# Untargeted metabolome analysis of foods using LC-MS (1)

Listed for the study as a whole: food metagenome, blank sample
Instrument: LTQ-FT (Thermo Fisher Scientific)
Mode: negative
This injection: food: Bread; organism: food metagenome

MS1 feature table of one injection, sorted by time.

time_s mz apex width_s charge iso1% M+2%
809 1239.391 8.9e3 12 1 56 -
809 370.101 8.1e3 12 - - -
809 649.183 6.9e3 16 - - -
809 663.173 6.4e3 7 - - -
811 1221.383 9.0e3 12 - - -
811 789.210 7.7e3 15 - - -
811 489.146 6.9e3 10 - - -
818 447.136 9.9e3 18 - - -
826 470.152 1.8e4 21 1 21 -
829 379.083 1.8e4 26 - - -
829 387.114 1.6e4 34 - - -
829 632.205 1.1e4 21 1 21 -
842 435.044 1.9e4 16 - - -
842 555.071 8.6e3 61 - - -
847 703.188 1.6e4 235 1 26 7
847 865.240 6.8e3 152 - - -
850 475.167 1.1e4 31 - - -
850 467.096 1.1e4 45 - - -
850 533.089 9.5e3 58 1 20 31
850 761.147 6.4e3 91 1 31 -
853 702.195 1.4e4 235 - - -
853 378.089 1.4e4 29 - - -
858 542.139 6.5e3 150 - - -
861 863.244 2.4e4 164 - - -
861 437.041 1.6e4 83 1 14 16
861 881.255 6.3e3 179 - - -
863 379.083 4.1e4 37 1 11 -
863 719.202 1.7e4 130 - - -
863 759.150 1.1e4 83 1 26 -
866 597.097 2.7e4 85 1 21 64
866 495.000 9.7e3 63 - - -
868 493.003 8.6e3 74 1 18 -
871 541.136 3.7e4 127 - - -
871 435.044 2.5e4 77 - - -
871 540.142 2.3e4 130 - - -
871 777.160 7.1e3 83 1 25 62
871 215.033 7.0e3 145 - - -
876 431.141 2.4e4 136 - - -
876 341.109 9.1e3 18 - - -
876 439.086 8.6e3 122 - - -
882 593.194 1.8e4 119 - - -
882 755.246 6.5e3 128 - - -
890 591.131 7.3e3 43 1 21 -
900 533.173 9.5e3 49 - - -
914 1025.297 3.0e4 84 1 41 28
917 341.109 1.1e4 43 - - -
920 607.126 7.5e3 141 - - -
925 471.136 1.4e4 39 1 19 -
928 633.189 9.0e3 33 1 25 8
936 387.114 2.3e4 63 - - -
942 341.109 1.4e4 20 - - -
950 1187.352 1.3e4 76 1 43 34
950 1197.381 1.0e4 71 - - -
956 341.109 1.5e4 29 1 13 -
956 445.073 7.5e3 124 1 15 43
996 517.094 9.4e3 108 1 18 29
996 460.139 6.7e3 117 1 22 -
999 539.076 7.3e3 96 1 16 -
1005 459.135 4.4e4 114 - - -
1005 341.109 1.1e4 26 - - -
1005 643.170 7.4e3 138 1 29 7
1037 783.240 4.0e4 78 1 28 7
1052 341.109 1.2e4 41 - - -
1064 387.114 3.0e4 51 - - -
1084 341.109 1.7e4 33 1 12 -
1103 387.114 3.7e4 51 - - -
1103 341.109 1.8e4 30 1 10 -
1106 617.155 6.5e3 95 1 24 -
1118 873.273 3.2e4 23 1 32 -
1118 1035.326 1.3e4 90 - - -
1120 593.194 3.3e4 11 1 21 -
1120 503.162 1.8e4 101 - - -
1123 591.178 4.5e4 8 1 18 -
1123 651.199 4.0e4 8 - - -
1123 707.226 2.9e4 10 - - -
1123 635.204 2.8e4 8 1 20 -
1123 489.146 2.7e4 10 - - -
1123 813.252 2.4e4 8 - - -
1123 473.151 1.9e4 8 - - -
1123 545.173 1.8e4 10 1 19 -
1123 665.214 1.6e4 77 - - -
1123 323.029 1.3e4 10 - - -
1123 695.189 1.2e4 10 - - -
1123 857.243 1.0e4 10 - - -
1123 191.020 9.1e3 12 - - -
1123 429.125 9.0e3 13 - - -
1123 269.088 8.6e3 13 - - -
1126 606.191 4.1e4 10 - - -
1126 836.268 3.9e4 7 - - -
1126 642.167 3.4e4 7 - - -
1126 459.172 3.3e4 12 1 17 -
1126 603.178 3.1e4 7 1 18 -
1126 290.088 2.9e4 10 - - -
1126 984.344 2.8e4 7 - - -
1126 1040.333 2.8e4 7 - - -
1126 885.273 2.5e4 7 - - -
1126 512.162 2.3e4 7 - - -
1126 794.258 2.3e4 10 1 40 -
1126 517.178 2.2e4 10 1 17 -
1126 957.295 1.9e4 10 1 39 -
1126 297.119 1.7e4 10 - - -
1126 956.312 1.6e4 10 - - -
1126 452.141 1.6e4 10 - - -
1126 783.278 1.6e4 10 1 32 -
1126 765.230 1.6e4 7 - - -
1126 614.744 1.5e4 15 - - -
1126 1003.339 1.3e4 7 - - -
1126 825.252 1.3e4 10 1 22 -
1126 612.650 1.3e4 12 - - -
1126 901.305 1.3e4 12 1 41 -
1126 750.210 1.2e4 12 - - -
1126 897.273 1.2e4 7 - - -
1126 987.306 1.2e4 10 - - -
1126 419.096 1.2e4 12 - - -
1126 516.977 1.1e4 12 - - -
1126 561.199 1.1e4 12 - - -
1126 1120.626 1.1e4 15 - - -
1126 827.268 1.0e4 69 1 34 -
1126 279.072 9.8e3 10 - - -
1126 1109.320 9.7e3 10 - - -
1126 531.157 9.4e3 12 - - -
1126 1122.375 8.9e3 12 - - -
1126 481.137 8.7e3 12 - - -
1126 663.199 8.7e3 18 1 30 -
1126 644.163 7.9e3 7 - - -
1126 518.840 7.8e3 12 - - -
1126 927.284 7.5e3 7 - - -
1126 485.151 7.2e3 12 - - -
1126 1103.320 7.0e3 13 - - -
1126 502.252 6.9e3 10 - - -
1126 147.030 6.5e3 7 - - -
1126 613.695 6.4e3 12 - - -
1128 1007.288 3.8e4 10 1 42 32
1128 709.241 3.3e4 10 1 17 -
1128 827.304 3.3e4 7 - - -
1128 811.273 3.2e4 10 1 29 -
1128 503.198 3.2e4 10 1 18 -
1128 632.205 3.1e4 12 1 22 -
1128 723.220 2.8e4 10 1 29 -
1128 499.167 2.6e4 7 - - -
1128 785.213 2.5e4 10 1 27 34
1128 693.246 2.1e4 10 1 24 -
1128 344.040 2.1e4 10 - - -
1128 795.242 2.0e4 12 1 29 -
1128 547.189 1.9e4 10 - - -
1128 279.039 1.9e4 7 - - -
1128 947.266 1.8e4 10 1 38 26
1128 843.105 1.8e4 12 - - -
1128 973.328 1.7e4 10 - - -
1128 613.861 1.7e4 7 - - -
1128 690.592 1.7e4 7 - - -
1128 323.098 1.6e4 10 - - -
1128 243.062 1.6e4 10 - - -
1128 253.093 1.6e4 15 - - -
1128 891.277 1.5e4 10 1 39 28
1128 350.076 1.4e4 7 - - -
1128 562.955 1.4e4 15 - - -
1128 517.720 1.4e4 15 - - -
1128 964.836 1.3e4 15 - - -
1128 962.256 1.3e4 15 - - -
1128 633.188 1.3e4 12 1 23 -
1128 1061.343 1.3e4 10 - - -
1128 1105.368 1.2e4 7 - - -
1128 562.076 1.2e4 15 - - -
1128 407.114 1.2e4 12 - - -
1128 967.430 1.1e4 15 - - -
1128 519.215 1.1e4 15 1 44 -
1128 295.104 1.1e4 7 - - -
1128 677.026 1.1e4 12 - - -
1128 959.689 1.1e4 15 - - -
1128 747.095 1.0e4 15 - - -
1128 748.649 1.0e4 12 - - -
1128 483.102 9.7e3 10 - - -
1128 560.325 9.6e3 12 - - -
1128 394.627 9.3e3 12 - - -
1128 675.755 9.2e3 12 - - -
1128 1124.127 9.1e3 15 - - -
1128 519.157 8.2e3 12 - - -
1128 883.294 8.1e3 7 - - -
1128 673.226 8.1e3 12 - - -
1128 847.074 7.9e3 15 - - -
1128 460.397 7.5e3 10 - - -
1128 563.837 7.2e3 15 - - -
1128 406.120 7.0e3 12 - - -
1128 989.322 6.9e3 27 - - -
1128 846.078 6.8e3 12 - - -
1128 1127.650 6.7e3 20 - - -
1128 839.172 6.7e3 15 - - -
1128 610.571 6.5e3 15 - - -
1128 911.289 6.4e3 10 1 34 -
1128 308.099 6.4e3 7 - - -
1130 475.167 2.3e4 12 1 18 -
1130 1089.338 1.9e4 12 1 51 -
1130 637.220 1.8e4 15 - - -
1130 471.136 1.5e4 9 - - -
1130 799.274 9.0e3 15 - - -
1130 690.580 8.9e3 18 - - -
1130 613.851 8.1e3 18 - - -
1130 867.262 6.5e3 15 - - -
1135 909.287 9.9e3 13 1 34 -
1135 1187.352 7.5e3 17 1 58 32
1138 305.088 1.2e4 12 - - -
1138 341.065 1.1e4 10 - - -
1138 400.147 7.6e3 10 - - -
1141 384.116 3.0e4 7 1 13 -
1141 356.121 1.5e4 10 - - -
1141 266.089 1.4e4 10 - - -
1141 571.160 7.1e3 10 - - -
1141 559.237 7.1e3 10 - - -
1141 644.182 6.3e3 10 - - -
1143 672.214 3.4e4 10 - - -
1143 1341.424 1.7e4 12 1 55 21
1143 674.211 8.3e3 12 - - -
1143 372.189 6.9e3 10 - - -
1145 775.264 3.0e4 10 1 28 -
1145 459.172 2.4e4 12 1 20 -
1145 747.232 1.2e4 10 1 37 26
1145 503.118 8.8e3 12 1 14 27
1145 585.167 7.2e3 15 1 32 -
1153 379.083 1.8e4 50 - - -
1156 341.109 1.1e4 19 - - -
1161 651.199 6.9e3 14 1 24 -
1167 549.167 3.7e4 45 - - -
1167 387.114 2.2e4 47 1 13 -
1167 341.109 1.2e4 18 - - -
1167 282.084 1.0e4 8 - - -
1175 660.178 2.8e4 23 - - -
1175 350.072 7.9e3 10 - - -
1175 462.148 6.8e3 12 - - -
1178 328.090 3.8e4 12 1 8 -
1178 422.093 2.8e4 20 1 14 -
1178 267.074 2.2e4 7 1 14 -
1178 623.135 1.5e4 17 1 21 38
1178 474.148 1.5e4 12 1 21 -
1178 786.254 1.4e4 17 1 27 -
1178 587.159 1.4e4 10 1 18 -
1178 948.307 9.9e3 17 1 31 -
1178 655.208 9.0e3 10 - - -
1178 662.175 8.7e3 20 1 22 -
1178 1190.387 7.9e3 12 1 37 -
1178 628.172 7.5e3 12 - - -
1180 705.185 3.3e4 15 1 23 4
1180 833.258 3.3e4 13 1 23 -
1180 550.166 3.2e4 13 1 18 -
1180 757.240 2.6e4 12 1 25 -
1180 884.245 2.6e4 12 1 28 25
1180 1116.351 2.2e4 13 1 53 -
1180 752.225 2.2e4 12 1 36 -
1180 988.279 1.9e4 12 1 40 8
1180 469.133 1.7e4 12 1 15 -
1180 596.171 1.6e4 15 1 26 -
1180 1153.346 1.5e4 10 1 39 -
1180 966.297 1.3e4 10 1 41 13
1180 713.214 1.3e4 12 1 18 -
1180 823.212 1.1e4 13 1 26 -
1180 1069.348 1.0e4 15 1 43 15
1180 663.153 9.8e3 15 1 22 -
1180 907.294 9.7e3 15 1 47 -
1180 741.162 9.2e3 15 1 25 30
1180 822.231 8.9e3 20 1 30 27
1180 906.228 7.6e3 12 1 36 29
1180 613.835 7.4e3 10 - - -
1180 690.568 7.4e3 17 - - -
1180 659.112 7.4e3 17 1 32 66
1182 742.228 2.1e4 15 1 25 10
1182 458.070 8.6e3 20 1 15 33
1182 690.174 7.9e3 15 1 29 -
1182 764.209 7.7e3 26 1 28 -
1182 608.124 6.6e3 15 - - -
1185 385.100 3.3e4 16 1 14 -
1185 540.120 1.5e4 16 1 16 -
1188 585.167 1.5e4 18 1 21 -
1190 257.028 1.0e4 33 - - -
1193 945.294 2.1e4 28 - - -
1193 423.114 1.2e4 19 1 18 -
1193 643.170 8.0e3 34 - - -
1196 1107.348 9.0e3 31 1 46 20
1201 946.298 7.0e3 34 - - -
1207 305.088 6.4e3 23 1 16 -
1216 703.187 6.7e3 69 1 25 -
1219 341.109 1.3e4 15 - - -
1219 719.201 7.6e3 87 - - -
1231 711.219 3.7e4 134 - - -
1234 1035.326 7.8e3 144 1 37 16
1237 341.109 1.6e4 67 1 13 -
1240 387.114 3.1e4 39 1 12 -
1240 503.162 1.3e4 157 - - -
1240 712.223 7.9e3 154 - - -
1240 665.214 7.8e3 157 1 26 7
1244 619.209 1.5e4 21 1 22 -
1244 873.272 1.1e4 141 - - -
1244 609.180 9.1e3 21 1 23 30
1244 573.204 7.7e3 21 1 25 -
1250 671.204 1.0e4 21 1 29 7
1250 661.175 7.7e3 18 1 26 32
1262 695.225 1.9e4 27 1 24 5
1262 191.056 6.7e3 24 1 9 -
1265 371.119 1.6e4 27 1 11 -
1265 857.278 7.0e3 27 1 32 9
1265 405.101 6.4e3 21 1 11 -
1271 457.120 3.2e4 34 1 15 2
1271 781.225 7.2e3 27 1 28 -
1274 619.172 1.7e4 30 1 23 -
1289 619.209 9.7e3 28 1 29 -
1289 351.060 8.0e3 22 1 14 -
1308 266.089 1.3e4 16 1 10 -
1324 387.114 2.9e4 78 - - -
1328 341.109 1.4e4 85 - - -
1334 387.114 2.4e4 33 - - -
1364 774.235 9.2e3 23 2 61 -
1400 487.167 7.5e3 30 1 16 -
1407 374.087 9.2e3 10 1 12 -
1410 781.261 1.2e4 17 1 29 7
1445 257.078 7.9e3 19 1 10 -
1448 1169.341 3.6e4 18 1 42 37
1448 661.175 1.1e4 22 1 28 29
1448 1279.419 7.4e3 15 1 52 -
1451 1223.392 3.1e4 24 1 52 19
1451 625.199 2.1e4 18 1 27 6
1451 1251.387 1.7e4 15 1 45 21
1451 1221.378 7.1e3 24 1 55 -
1457 347.098 1.6e4 24 1 15 -
1457 1180.325 7.9e3 31 1 43 -
1459 619.209 9.9e3 31 1 25 -
1459 301.093 6.8e3 24 1 13 -
1462 463.146 1.4e4 18 1 18 -
1462 787.251 1.3e4 15 1 31 7
1462 417.140 1.2e4 15 1 19 -
1462 453.117 6.7e3 18 1 18 30
1465 477.125 3.9e4 22 1 17 2
1465 467.096 8.9e3 25 1 24 41
1465 431.119 8.1e3 25 1 21 -
1472 574.284 2.5e4 16 1 20 2
1475 573.204 6.7e3 23 1 30 -
1485 265.093 2.3e4 17 1 9 1
1485 372.093 1.2e4 20 1 14 25
1495 509.151 6.8e3 21 1 19 -
1502 296.100 2.8e4 21 1 10 -
1516 549.167 1.2e4 14 1 20 -
1546 604.240 8.6e3 97 - - -
1564 500.247 7.2e3 21 1 19 10
1571 287.088 7.7e3 25 1 13 -
1574 241.083 1.3e4 21 1 10 -
1592 549.167 1.3e4 22 1 17 2
1683 218.103 1.3e4 20 1 10 -
1693 218.103 1.4e4 24 - - -
1693 382.100 8.3e3 17 1 13 -
1700 349.080 1.7e4 20 1 13 -
1710 781.260 2.5e4 18 1 29 5
1710 735.255 2.1e4 18 1 27 5
1710 310.116 8.9e3 14 1 10 -
1722 994.055 9.2e3 18 2 107 -
1760 1358.675 7.4e3 16 2 132 -
1763 1196.623 4.1e4 22 2 130 -
1763 1277.648 3.2e4 12 2 149 -
1766 1133.586 1.7e4 19 2 133 -
1772 619.209 2.7e4 16 1 20 4
1772 664.367 1.4e4 16 1 28 -
1772 573.204 9.6e3 16 1 27 -
1776 1220.625 6.6e3 16 2 129 -
1776 960.036 6.5e3 14 2 99 -
1779 937.033 1.5e4 14 2 96 -
1779 1139.602 1.0e4 17 2 117 -
1782 1058.577 3.4e4 17 2 111 -
1789 766.293 1.5e4 23 1 28 7
1789 1095.629 6.4e3 13 1 52 -
1828 989.021 1.3e4 13 2 112 -
1828 748.336 9.2e3 58 1 26 8
1835 582.191 9.3e3 16 1 24 -
1838 542.294 1.0e4 13 1 24 -
1838 593.172 7.4e3 23 1 22 -
1845 472.159 1.0e4 55 1 20 -
1845 431.119 9.5e3 55 1 18 -
1848 477.125 3.2e4 22 1 16 2
1877 586.284 2.5e4 59 1 22 4
1880 467.096 6.7e3 22 1 19 29
1883 477.125 4.3e4 19 1 17 2
1883 431.119 2.8e4 22 1 17 -
1889 323.135 2.2e4 22 1 12 -
1892 607.188 7.5e3 18 1 33 -
1898 669.405 2.0e4 12 1 22 -
1908 1107.084 7.2e3 19 2 133 -
1911 748.336 1.9e4 31 1 30 -
1920 924.973 9.3e3 15 2 102 -
1923 342.088 1.1e4 18 1 10 -
1926 504.136 8.7e3 15 1 23 -
1941 1098.566 7.3e3 54 2 119 -
1948 1017.540 3.7e4 51 2 106 -
1954 1334.193 1.0e4 18 2 146 -
1954 1190.128 1.0e4 18 2 137 -
1956 1253.167 1.9e4 18 2 147 -
1971 1068.064 6.3e3 30 2 92 -
1977 365.109 1.4e4 27 - - -
1989 587.268 7.6e3 15 1 24 -
2010 395.156 2.2e4 15 1 16 -
2016 439.146 1.8e4 44 1 15 -
2019 291.072 2.1e4 23 1 11 -
2019 704.325 2.0e4 15 1 27 6
2024 1045.563 6.6e3 14 2 94 -
2027 666.188 1.5e4 17 1 26 -
